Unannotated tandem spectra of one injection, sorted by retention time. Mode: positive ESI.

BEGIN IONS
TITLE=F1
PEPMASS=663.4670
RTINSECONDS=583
181.0813 56
293.1704 61
294.1739 38
319.1785 31
321.1248 31
495.2614 35
608.3892 31
619.4944 45
620.5078 31
661.4586 42
661.5371 484
663.4640 999
END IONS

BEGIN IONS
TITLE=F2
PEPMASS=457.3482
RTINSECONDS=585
209.0753 40
255.1215 39
323.1426 31
457.3499 999
END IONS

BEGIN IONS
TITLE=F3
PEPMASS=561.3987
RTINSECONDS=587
237.1124 32
271.1128 28
279.1592 36
501.3850 32
503.4086 36
559.4012 64
561.3969 999
END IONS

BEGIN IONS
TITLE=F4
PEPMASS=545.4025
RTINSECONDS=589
181.0852 44
193.0822 55
237.1109 28
489.3978 34
543.4426 53
545.4017 999
END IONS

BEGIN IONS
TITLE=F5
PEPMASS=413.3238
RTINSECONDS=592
179.1038 63
193.0782 61
224.1008 44
255.1210 49
413.3231 999
END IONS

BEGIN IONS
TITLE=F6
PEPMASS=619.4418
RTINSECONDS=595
195.0978 23
251.1250 47
279.1618 28
329.1577 37
489.2187 23
540.0013 70
558.0228 24
617.3151 32
617.4065 45
617.4612 43
619.4375 999
END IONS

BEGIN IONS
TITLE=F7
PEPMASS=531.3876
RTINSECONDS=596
181.0808 27
231.0908 18
235.1317 17
237.1148 17
271.1178 18
293.1712 18
529.3302 22
529.3829 35
531.3867 999
END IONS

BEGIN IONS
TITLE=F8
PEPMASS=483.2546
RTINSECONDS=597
181.0834 709
197.0731 425
209.0769 629
221.1144 634
223.0927 889
224.0975 515
235.1287 859
237.1088 999
239.1297 470
255.1156 659
279.1548 415
295.1185 400
295.1523 400
351.1815 380
481.2401 460
END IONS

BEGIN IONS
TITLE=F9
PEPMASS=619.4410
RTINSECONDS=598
349.1648 26
477.9803 30
540.0042 36
617.4296 32
619.4382 999
END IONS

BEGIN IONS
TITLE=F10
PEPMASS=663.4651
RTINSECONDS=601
195.0988 59
197.0826 42
235.1355 45
307.1502 45
661.3577 68
661.4562 101
663.4660 999
END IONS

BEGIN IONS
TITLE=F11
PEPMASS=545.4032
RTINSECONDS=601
195.1016 32
253.1436 31
543.4092 38
545.4010 999
END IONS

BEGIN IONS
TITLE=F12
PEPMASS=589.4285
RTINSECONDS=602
179.0692 43
181.0816 45
197.0784 54
255.1183 45
337.1673 40
403.2902 37
589.4299 999
END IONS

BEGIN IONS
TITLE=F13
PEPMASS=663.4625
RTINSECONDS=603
209.0826 54
249.1222 62
295.1499 52
335.1854 39
351.1842 41
351.2110 39
365.1602 40
661.4262 55
663.4653 999
END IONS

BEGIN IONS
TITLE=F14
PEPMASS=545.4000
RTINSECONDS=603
181.0812 33
198.0843 30
237.1123 43
325.1620 30
487.3689 41
529.4277 35
543.4433 80
545.4020 999
END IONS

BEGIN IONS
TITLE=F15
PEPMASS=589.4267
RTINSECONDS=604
181.0827 32
221.1135 36
237.1074 30
251.1225 40
293.1377 29
325.1238 28
587.4064 48
587.4586 38
587.5009 62
589.4288 999
END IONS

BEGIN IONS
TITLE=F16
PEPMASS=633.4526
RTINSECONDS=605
235.1271 54
329.1527 127
349.2107 57
631.3298 55
633.4513 999
END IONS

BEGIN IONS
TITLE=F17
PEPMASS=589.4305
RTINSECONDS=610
197.0769 37
255.1287 44
269.1418 37
329.1542 56
587.4084 61
589.4271 999
END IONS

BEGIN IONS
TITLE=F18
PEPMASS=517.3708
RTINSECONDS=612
195.0934 32
459.3493 60
461.3535 33
515.3565 108
515.4431 54
517.3683 999
END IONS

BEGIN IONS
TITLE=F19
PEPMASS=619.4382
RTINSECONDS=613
181.0819 32
197.0783 24
313.1670 39
329.1575 41
455.9770 29
539.9998 30
617.4344 73
619.4363 999
END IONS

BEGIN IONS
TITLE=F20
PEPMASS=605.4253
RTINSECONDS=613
179.0673 39
345.1621 50
603.4180 117
605.4229 999
END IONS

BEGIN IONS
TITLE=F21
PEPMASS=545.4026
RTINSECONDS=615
197.0755 47
221.1102 35
237.1080 41
543.3918 51
545.4007 999
END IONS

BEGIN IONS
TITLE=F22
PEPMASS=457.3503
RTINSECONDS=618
197.0734 36
265.1400 51
457.3517 999
END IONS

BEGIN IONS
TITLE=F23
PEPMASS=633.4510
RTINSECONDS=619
165.0515 52
179.0641 48
181.0810 47
235.1324 53
267.1164 49
313.1647 60
325.1598 51
329.1563 52
631.3351 50
633.4557 999
END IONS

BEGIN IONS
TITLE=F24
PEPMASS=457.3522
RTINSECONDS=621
165.0524 41
179.0676 35
181.0471 40
181.0831 53
209.0807 109
223.0943 44
237.1092 41
455.2382 41
457.3510 999
END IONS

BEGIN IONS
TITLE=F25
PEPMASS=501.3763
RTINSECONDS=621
165.0867 35
181.0819 56
195.1007 54
197.0755 36
235.1289 48
237.1051 50
255.1261 36
499.3748 36
501.3777 999
END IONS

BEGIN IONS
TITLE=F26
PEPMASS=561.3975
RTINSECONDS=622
181.0859 33
195.0981 29
269.1347 35
501.4002 43
559.3925 95
559.4327 47
561.3983 999
END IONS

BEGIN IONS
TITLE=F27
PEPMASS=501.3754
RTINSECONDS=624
197.0744 40
277.1427 44
499.2565 36
499.2822 42
501.3759 999
END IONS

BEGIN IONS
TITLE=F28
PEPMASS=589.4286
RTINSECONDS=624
181.0836 48
195.0979 49
221.1116 49
237.1075 44
253.1327 51
529.4653 43
587.4274 48
587.4991 75
589.4261 999
END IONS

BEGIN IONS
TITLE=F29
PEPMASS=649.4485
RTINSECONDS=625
181.0818 74
295.1509 55
323.1517 58
647.4335 128
649.4502 999
END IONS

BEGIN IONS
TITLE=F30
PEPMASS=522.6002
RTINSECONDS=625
181.0795 92
193.0821 71
207.1349 57
209.0794 65
215.2360 51
223.0984 56
235.1312 60
237.1061 58
251.1217 47
321.1257 48
520.3719 70
522.5976 999
END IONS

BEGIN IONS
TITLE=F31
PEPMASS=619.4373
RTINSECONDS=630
193.0826 35
221.1192 29
256.1257 25
295.1508 33
311.1455 26
349.1995 30
393.9678 25
477.9983 33
539.9954 42
617.3578 26
617.4167 50
619.4399 999
END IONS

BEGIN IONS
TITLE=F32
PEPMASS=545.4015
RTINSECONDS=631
543.3961 46
545.4008 999
END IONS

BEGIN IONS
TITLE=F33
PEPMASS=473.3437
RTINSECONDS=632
193.0873 48
251.0860 43
471.2975 69
473.3464 999
END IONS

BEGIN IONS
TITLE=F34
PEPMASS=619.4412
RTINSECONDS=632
181.0835 37
221.0847 30
223.1016 41
237.1069 33
323.1447 43
329.1544 50
355.3723 49
455.9904 43
540.0054 65
617.4329 35
617.4911 33
619.4409 999
END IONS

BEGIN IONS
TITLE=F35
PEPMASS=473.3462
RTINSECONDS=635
209.0818 40
471.3329 86
473.3449 999
END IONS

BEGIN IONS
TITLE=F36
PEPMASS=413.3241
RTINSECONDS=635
181.0807 46
223.1001 58
413.3233 999
END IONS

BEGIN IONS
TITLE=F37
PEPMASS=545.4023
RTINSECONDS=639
181.0834 69
195.0988 25
209.0791 25
487.4172 27
543.3713 29
543.4081 31
545.4036 999
END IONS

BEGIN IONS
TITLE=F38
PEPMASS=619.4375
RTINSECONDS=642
209.0768 27
338.3428 176
339.3430 42
355.3673 176
356.3730 29
477.9958 22
540.0041 51
617.3307 35
617.3741 41
617.4343 40
619.4395 999
END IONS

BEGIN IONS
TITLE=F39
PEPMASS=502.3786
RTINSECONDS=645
181.0860 186
183.0634 104
193.1168 116
195.1000 107
197.0740 146
237.1018 116
445.3266 112
499.2419 119
502.3793 999
END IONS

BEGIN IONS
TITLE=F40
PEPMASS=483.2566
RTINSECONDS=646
163.0747 479
165.0534 573
179.0692 999
180.0758 484
181.0834 725
193.0874 426
195.0992 683
197.0748 520
209.0759 447
237.1087 836
239.0874 494
251.1269 431
255.1260 568
295.1552 468
307.1541 400
481.2380 768
481.2794 841
483.2512 579
END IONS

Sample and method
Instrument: maXis
Preparation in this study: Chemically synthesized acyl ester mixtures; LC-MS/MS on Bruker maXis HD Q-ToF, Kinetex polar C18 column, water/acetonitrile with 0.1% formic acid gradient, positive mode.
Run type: standard
Method: LC-MS/MS, maXis Q-ToF, positive mode
Material: synthetic acyl ester mixture with fatty acid C24:0
Study: Synthetic mixtures of acyl esters
Accession: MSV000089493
